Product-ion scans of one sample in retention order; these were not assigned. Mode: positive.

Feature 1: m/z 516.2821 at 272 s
ProductMz	rel. int.
133.085	7
144.077	8
516.284	100

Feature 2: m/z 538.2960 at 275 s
ProductMz	rel. int.
133.087	12
144.078	6
535.788	7
536.282	5
538.296	100

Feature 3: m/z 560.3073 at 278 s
ProductMz	rel. int.
133.085	6
144.078	7
177.109	8
557.292	9
560.308	100

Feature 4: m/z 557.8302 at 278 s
ProductMz	rel. int.
133.085	100
177.114	85
188.101	55

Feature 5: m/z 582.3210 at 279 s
ProductMz	rel. int.
133.086	6
144.075	9
166.092	6
177.109	9
579.808	5
580.315	5
582.322	100

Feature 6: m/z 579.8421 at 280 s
ProductMz	rel. int.
133.084	46
144.077	39
166.091	72
177.112	100
221.137	68

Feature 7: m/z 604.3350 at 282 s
ProductMz	rel. int.
133.084	9
144.077	6
166.090	7
177.112	5
221.134	5
601.326	4
604.335	100

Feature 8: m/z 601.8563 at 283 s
ProductMz	rel. int.
133.086	100
144.075	71
166.091	41
188.106	37

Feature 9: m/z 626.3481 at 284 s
ProductMz	rel. int.
133.084	13
144.075	4
221.140	3
623.339	4
626.347	100

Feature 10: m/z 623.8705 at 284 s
ProductMz	rel. int.
124.079	38
133.085	59
144.075	100
166.089	64
177.109	91
188.103	78

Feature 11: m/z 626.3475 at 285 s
ProductMz	rel. int.
133.085	5
144.077	6
166.088	7
177.113	6
626.346	100

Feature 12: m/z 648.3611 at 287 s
ProductMz	rel. int.
133.087	4
144.077	5
166.091	6
188.103	4
221.136	4
645.358	4
645.864	5
648.360	100

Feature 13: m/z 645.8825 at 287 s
ProductMz	rel. int.
133.086	82
144.076	95
166.088	100
177.114	41
188.104	45
287.145	38
375.189	31
463.253	27

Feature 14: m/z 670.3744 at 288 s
ProductMz	rel. int.
133.085	8
144.076	7
166.091	8
177.110	8
188.103	5
667.362	4
670.375	100

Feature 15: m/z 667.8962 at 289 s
ProductMz	rel. int.
133.085	73
144.075	60
166.088	49
177.112	100
179.096	22
188.102	42
210.118	35
221.135	22

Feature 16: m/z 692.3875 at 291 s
ProductMz	rel. int.
133.086	5
144.076	11
166.090	8
177.111	10
188.102	9
210.116	4
265.165	3
689.374	4
692.387	100

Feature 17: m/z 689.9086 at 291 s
ProductMz	rel. int.
133.086	86
144.077	31
166.089	100
177.113	57
188.110	26
221.138	27
569.330	22

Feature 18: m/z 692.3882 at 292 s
ProductMz	rel. int.
133.086	11
144.076	9
166.088	15
177.112	13
221.137	6
692.390	100

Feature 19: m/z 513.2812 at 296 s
ProductMz	rel. int.
133.085	32
139.035	11
144.076	31
161.049	8
166.089	14
177.113	22
188.105	18
189.044	8
210.120	8
218.097	8
221.139	9
233.072	15
254.138	8
277.094	13
511.273	42
511.608	35
513.279	100

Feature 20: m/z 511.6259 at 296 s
ProductMz	rel. int.
102.069	18
122.064	20
131.060	24
133.087	100
144.076	40
148.035	26
166.090	48
174.070	16
177.110	45
188.103	18
189.041	17
196.085	23
207.054	21
210.117	17
218.093	19
221.136	35
233.070	32
251.081	17
262.124	20
265.163	20
277.097	23
331.171	17

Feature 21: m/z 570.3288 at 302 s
ProductMz	rel. int.
111.040	23
133.087	82
139.031	22
144.076	100
152.059	15
166.090	66
174.068	21
177.112	51
178.113	19
188.103	34
196.087	35
210.114	28
221.137	33
277.095	20
331.170	15
481.261	16
551.305	23

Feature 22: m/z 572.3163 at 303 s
ProductMz	rel. int.
133.086	31
139.034	6
144.075	40
161.048	7
166.089	23
177.112	21
188.104	9
189.045	5
204.070	8
210.118	5
221.142	8
305.151	5
419.224	5
427.730	7
569.976	24
570.311	31
570.646	15
572.315	100

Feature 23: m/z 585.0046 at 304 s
ProductMz	rel. int.
102.066	23
124.079	25
131.066	25
133.087	100
144.076	89
166.089	73
177.111	95
188.102	36
210.111	39
221.138	36
240.110	25
254.152	18
391.199	20
419.233	25
479.243	19
523.273	19

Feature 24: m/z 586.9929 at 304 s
ProductMz	rel. int.
111.043	6
133.085	19
144.077	22
146.093	5
166.088	19
177.111	27
178.119	6
188.103	10
204.072	5
210.113	6
221.139	12
222.140	6
232.132	13
419.226	6
525.287	7
569.317	7
584.651	17
584.990	23
585.319	17
586.993	100

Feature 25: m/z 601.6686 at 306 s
ProductMz	rel. int.
124.077	6
133.085	32
144.077	33
166.090	32
177.112	14
188.100	17
199.095	8
210.115	14
221.137	8
233.071	9
276.152	7
383.193	6
427.227	6
559.301	6
599.324	20
599.664	26
601.669	100

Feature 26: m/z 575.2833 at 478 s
ProductMz	rel. int.
133.085	7
327.197	5
455.337	9
495.327	5
575.283	100

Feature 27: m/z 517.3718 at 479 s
ProductMz	rel. int.
515.358	12
517.370	100

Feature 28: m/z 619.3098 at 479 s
ProductMz	rel. int.
133.088	2
499.359	9
500.360	2
539.349	3
619.310	100

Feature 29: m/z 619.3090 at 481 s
ProductMz	rel. int.
133.085	2
177.114	4
499.360	6
500.362	3
539.413	2
540.373	2
619.310	100

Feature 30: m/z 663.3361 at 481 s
ProductMz	rel. int.
177.115	1
543.379	4
544.390	2
561.390	1
562.402	1
563.403	2
663.338	100

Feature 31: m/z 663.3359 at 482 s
ProductMz	rel. int.
133.084	2
177.111	3
543.382	6
545.393	2
561.390	2
563.395	2
663.335	100

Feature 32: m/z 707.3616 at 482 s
ProductMz	rel. int.
133.087	4
587.411	5
605.413	3
606.422	3
607.425	5
707.361	100

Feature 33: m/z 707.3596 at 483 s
ProductMz	rel. int.
587.414	5
605.426	5
606.426	3
607.428	6
707.361	100

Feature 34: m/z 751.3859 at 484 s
ProductMz	rel. int.
631.442	3
649.436	5
650.445	6
651.451	4
751.386	100

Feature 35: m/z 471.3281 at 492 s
ProductMz	rel. int.
133.087	5
151.094	7
195.121	7
391.216	6
471.328	100

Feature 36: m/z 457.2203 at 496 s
ProductMz	rel. int.
133.084	2
142.939	18
195.122	5
377.260	7
377.320	2
378.266	3
457.220	100

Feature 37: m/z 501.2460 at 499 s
ProductMz	rel. int.
142.939	11
239.147	4
379.158	5
381.299	8
398.176	6
415.177	11
433.194	14
452.194	5
501.245	100

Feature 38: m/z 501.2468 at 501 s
ProductMz	rel. int.
133.086	7
142.937	17
379.157	5
381.166	5
381.295	5
397.169	6
415.178	9
421.293	5
433.192	8
451.206	9
501.247	100

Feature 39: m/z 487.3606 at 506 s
ProductMz	rel. int.
485.345	10
487.361	100

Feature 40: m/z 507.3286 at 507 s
ProductMz	rel. int.
415.183	4
507.329	100

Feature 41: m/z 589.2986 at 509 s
ProductMz	rel. int.
469.350	11
509.338	4
589.298	100

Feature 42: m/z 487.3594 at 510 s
ProductMz	rel. int.
485.340	16
487.358	100

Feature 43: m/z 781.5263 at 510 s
ProductMz	rel. int.
781.524	100

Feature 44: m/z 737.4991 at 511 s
ProductMz	rel. int.
737.498	100

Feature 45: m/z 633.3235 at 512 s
ProductMz	rel. int.
513.376	6
514.391	1
553.381	2
633.324	100

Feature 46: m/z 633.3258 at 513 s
ProductMz	rel. int.
513.374	6
514.384	2
633.325	100

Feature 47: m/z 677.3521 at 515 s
ProductMz	rel. int.
557.404	7
558.407	2
576.409	1
577.419	2
578.415	1
629.393	1
630.395	1
677.350	100

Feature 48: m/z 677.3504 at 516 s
ProductMz	rel. int.
133.085	2
557.403	7
558.409	3
577.407	2
629.391	4
677.350	100

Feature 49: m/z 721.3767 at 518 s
ProductMz	rel. int.
601.422	4
619.444	6
620.444	5
621.444	6
721.377	100

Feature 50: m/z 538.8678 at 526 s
ProductMz	rel. int.
133.085	56
144.076	83
166.087	53
177.113	78
188.103	37
331.171	39
333.187	57
340.322	100
341.322	37
457.365	41

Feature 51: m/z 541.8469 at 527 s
ProductMz	rel. int.
177.112	8
340.317	8
419.237	7
541.846	100

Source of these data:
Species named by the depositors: Homo sapiens
MS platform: maXis
Health: no asthma
Material: child mattress dust
Project: Mattress Dust
